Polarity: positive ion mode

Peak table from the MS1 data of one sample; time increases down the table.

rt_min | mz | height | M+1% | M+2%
14.74 | 532.441 | 1.3e1 | - | -
14.75 | 520.462 | 2.2e1 | 45 | -
14.75 | 568.544 | 2.2e1 | - | -
14.75 | 480.416 | 1.9e1 | - | -
14.76 | 538.502 | 2.0e1 | - | -
14.76 | 562.504 | 1.9e1 | - | -
14.76 | 158.963 | 1.6e1 | - | -
14.76 | 580.541 | 2.4e1 | - | -
14.76 | 608.561 | 2.0e1 | - | -
14.76 | 165.988 | 1.6e1 | - | -
14.76 | 314.266 | 1.4e1 | - | -
14.76 | 691.396 | 1.3e1 | - | -
14.76 | 567.534 | 1.2e1 | - | -
14.76 | 113.966 | 1.0e1 | - | -
14.77 | 606.554 | 2.2e1 | - | -
14.78 | 100.019 | 2.5e1 | - | -
14.78 | 536.161 | 2.5e1 | - | -
14.78 | 522.472 | 1.8e1 | - | -
14.78 | 767.395 | 1.4e1 | - | -
14.78 | 101.011 | 1.3e1 | - | -
14.79 | 182.960 | 4.1e1 | - | -
14.79 | 110.021 | 2.7e1 | - | -
14.79 | 540.157 | 2.6e1 | - | -
14.79 | 241.882 | 2.3e1 | - | -
14.79 | 687.064 | 1.5e1 | - | -
14.79 | 1083.480 | 1.0e1 | - | -
14.80 | 594.557 | 2.5e1 | - | -
14.80 | 554.532 | 1.9e1 | - | -
14.82 | 616.378 | 3.2e1 | - | -
14.82 | 504.433 | 1.5e1 | - | -
14.82 | 110.025 | 2.7e1 | - | -
14.82 | 478.411 | 1.4e1 | - | -
14.82 | 519.441 | 1.2e1 | - | -
14.83 | 506.444 | 2.9e1 | - | -
14.83 | 524.486 | 2.7e1 | - | -
14.83 | 600.358 | 1.5e1 | - | -
14.83 | 685.075 | 1.4e1 | - | -
14.83 | 452.387 | 1.3e1 | - | -
14.84 | 541.166 | 6.4e1 | - | -
14.84 | 578.536 | 2.4e1 | - | -
14.84 | 518.447 | 1.9e1 | - | -
14.84 | 509.467 | 1.5e1 | - | -
14.85 | 141.959 | 3.8e1 | - | -
14.85 | 223.985 | 3.2e1 | - | -
14.85 | 578.515 | 2.3e1 | - | -
14.85 | 496.459 | 2.2e1 | - | -
14.85 | 149.021 | 1.1e1 | - | -
14.86 | 145.960 | 3.9e1 | - | -
14.86 | 602.526 | 2.4e1 | - | -
14.86 | 494.447 | 2.2e1 | - | -
14.87 | 101.075 | 3.0e1 | - | -
14.87 | 580.553 | 2.2e1 | - | -
14.87 | 520.462 | 2.2e1 | - | -
14.87 | 124.965 | 1.1e1 | - | -
14.87 | 591.524 | 9.8e0 | - | -
14.87 | 282.269 | 5.8e1 | - | -
14.87 | 546.468 | 3.1e1 | - | -
14.87 | 576.509 | 3.1e1 | - | -
14.87 | 599.366 | 2.4e1 | - | -
14.87 | 630.549 | 1.5e1 | - | -
14.87 | 730.492 | 1.2e1 | - | -
14.87 | 185.991 | 1.0e1 | - | -
14.88 | 182.966 | 4.9e1 | - | -
14.88 | 578.526 | 2.9e1 | - | -
14.88 | 505.437 | 1.3e1 | - | -
14.89 | 660.593 | 1.4e1 | - | -
14.89 | 433.220 | 1.2e1 | - | -
14.90 | 112.521 | 5.0e1 | - | -
14.90 | 144.985 | 3.0e1 | - | -
14.90 | 286.901 | 2.5e1 | - | -
14.90 | 453.745 | 1.3e1 | - | -
14.90 | 525.478 | 1.0e1 | - | -
14.91 | 566.524 | 3.3e1 | - | -
14.91 | 582.571 | 2.1e1 | - | -
14.91 | 543.165 | 2.0e1 | - | -
14.91 | 480.432 | 1.9e1 | - | -
14.91 | 314.268 | 1.5e1 | - | -
14.91 | 621.565 | 1.1e1 | - | -
14.91 | 538.163 | 1.1e1 | - | -
14.91 | 633.558 | 1.1e1 | - | -
14.92 | 494.438 | 3.0e1 | - | -
14.93 | 536.479 | 3.4e1 | - | -
14.93 | 541.520 | 1.0e1 | - | -
14.93 | 634.577 | 2.7e1 | - | -
14.93 | 588.515 | 2.2e1 | - | -
14.94 | 586.501 | 1.5e1 | - | -
14.94 | 631.572 | 1.1e1 | - | -
14.95 | 554.531 | 2.6e1 | - | -
14.95 | 498.476 | 2.3e1 | - | -
14.95 | 138.984 | 2.2e1 | - | -
14.95 | 158.965 | 2.1e1 | - | -
14.95 | 537.486 | 1.4e1 | - | -
14.95 | 183.962 | 1.0e1 | - | -
14.96 | 101.079 | 3.8e1 | - | -
14.96 | 552.518 | 3.0e1 | - | -
14.96 | 520.465 | 2.9e1 | - | -
14.97 | 534.473 | 3.8e1 | - | -
14.97 | 506.434 | 2.8e1 | - | -
14.97 | 647.395 | 2.3e1 | - | -
14.97 | 466.434 | 1.5e1 | - | -
14.97 | 182.190 | 1.2e1 | - | -
14.98 | 616.371 | 3.9e1 | - | -
14.98 | 284.903 | 3.8e1 | - | -
14.98 | 606.551 | 3.3e1 | - | -
14.98 | 508.447 | 2.9e1 | - | -
14.98 | 263.229 | 2.4e1 | - | -
14.98 | 648.602 | 2.1e1 | - | -
14.98 | 485.259 | 1.6e1 | - | -
14.98 | 499.472 | 1.2e1 | - | -
14.98 | 564.512 | 2.9e1 | - | -
14.98 | 542.187 | 1.5e1 | - | -
14.98 | 137.966 | 1.5e1 | - | -
14.98 | 639.354 | 1.3e1 | - | -
14.98 | 587.488 | 1.0e1 | - | -
14.99 | 313.263 | 6.4e1 | - | -
14.99 | 145.957 | 4.6e1 | - | -
14.99 | 632.567 | 3.2e1 | - | -
14.99 | 574.496 | 2.7e1 | - | -
14.99 | 256.907 | 2.4e1 | - | -
14.99 | 593.548 | 1.7e1 | - | -
15.00 | 512.487 | 3.2e1 | - | -
15.00 | 518.434 | 2.3e1 | - | -
15.01 | 576.517 | 3.7e1 | - | -
15.01 | 568.546 | 2.3e1 | - | -
15.01 | 596.574 | 2.2e1 | - | -
15.01 | 630.544 | 2.0e1 | - | -
15.01 | 354.320 | 1.8e1 | - | -
15.02 | 548.488 | 3.5e1 | - | -
15.02 | 506.440 | 3.1e1 | - | -
15.02 | 508.255 | 2.4e1 | - | -
15.02 | 185.994 | 1.4e1 | - | -
15.02 | 559.467 | 1.1e1 | - | -
15.03 | 100.962 | 2.3e1 | - | -
15.03 | 558.465 | 1.7e1 | - | -
15.03 | 500.496 | 1.3e1 | - | -
15.03 | 215.130 | 1.0e1 | - | -
15.03 | 485.240 | 1.0e1 | - | -
15.04 | 536.480 | 4.2e1 | - | -
15.04 | 562.505 | 3.1e1 | - | -
15.04 | 482.451 | 2.6e1 | - | -
15.04 | 599.375 | 3.1e1 | - | -
15.04 | 618.555 | 2.9e1 | - | -
15.04 | 560.492 | 2.8e1 | - | -
15.04 | 650.602 | 2.4e1 | - | -
15.04 | 555.527 | 1.2e1 | - | -
15.05 | 142.993 | 4.3e1 | - | -
15.05 | 552.507 | 3.6e1 | - | -
15.05 | 540.514 | 2.5e1 | - | -
15.05 | 603.367 | 2.4e1 | - | -
15.05 | 286.892 | 1.7e1 | - | -
15.06 | 620.574 | 3.7e1 | - | -
15.06 | 245.875 | 3.6e1 | - | -
15.06 | 576.509 | 2.9e1 | - | -
15.06 | 314.266 | 1.3e1 | - | -
15.06 | 102.513 | 9.9e0 | - | -
15.07 | 552.517 | 4.2e1 | - | -
15.07 | 621.228 | 3.7e1 | - | -
15.07 | 624.608 | 2.6e1 | - | -
15.07 | 554.397 | 2.6e1 | - | -
15.07 | 648.596 | 2.3e1 | - | -
15.07 | 525.484 | 1.9e1 | - | -
15.07 | 643.201 | 1.8e1 | - | -
15.07 | 614.532 | 1.5e1 | - | -
15.07 | 287.886 | 1.4e1 | - | -
15.08 | 504.421 | 1.8e1 | - | -
15.08 | 586.500 | 1.7e1 | - | -
15.08 | 688.617 | 1.4e1 | - | -
15.09 | 186.980 | 6.5e1 | - | -
15.09 | 145.961 | 5.7e1 | - | -
15.09 | 559.352 | 3.7e1 | 27 | -
15.09 | 576.519 | 3.6e1 | - | -
15.09 | 578.530 | 3.4e1 | - | -
15.09 | 534.473 | 3.3e1 | - | -
15.09 | 606.549 | 3.2e1 | - | -
15.09 | 660.601 | 2.0e1 | - | -
15.09 | 633.585 | 1.4e1 | - | -
15.09 | 500.480 | 1.4e1 | - | -
15.09 | 111.919 | 1.3e1 | - | -
15.09 | 223.987 | 5.5e1 | - | -
15.09 | 496.461 | 3.6e1 | - | -
15.09 | 562.496 | 3.5e1 | - | -
15.09 | 465.227 | 3.3e1 | - | -
15.09 | 634.583 | 3.0e1 | - | -
15.09 | 539.495 | 1.6e1 | - | -
15.09 | 698.624 | 1.0e1 | - | -
15.10 | 554.386 | 3.0e1 | - | -
15.10 | 542.536 | 2.3e1 | - | -
15.10 | 156.992 | 2.3e1 | - | -
15.10 | 497.459 | 1.9e1 | - | -
15.10 | 563.513 | 1.7e1 | - | -
15.10 | 541.506 | 1.4e1 | - | -
15.10 | 308.286 | 1.4e1 | - | -
15.10 | 102.135 | 9.7e0 | - | -
15.11 | 144.987 | 5.0e1 | - | -
15.11 | 616.544 | 2.7e1 | - | -
15.12 | 100.017 | 6.4e1 | - | -
15.12 | 624.595 | 3.2e1 | - | -
15.12 | 498.474 | 3.1e1 | - | -
15.12 | 117.965 | 2.8e1 | - | -
15.12 | 494.781 | 2.0e1 | - | -
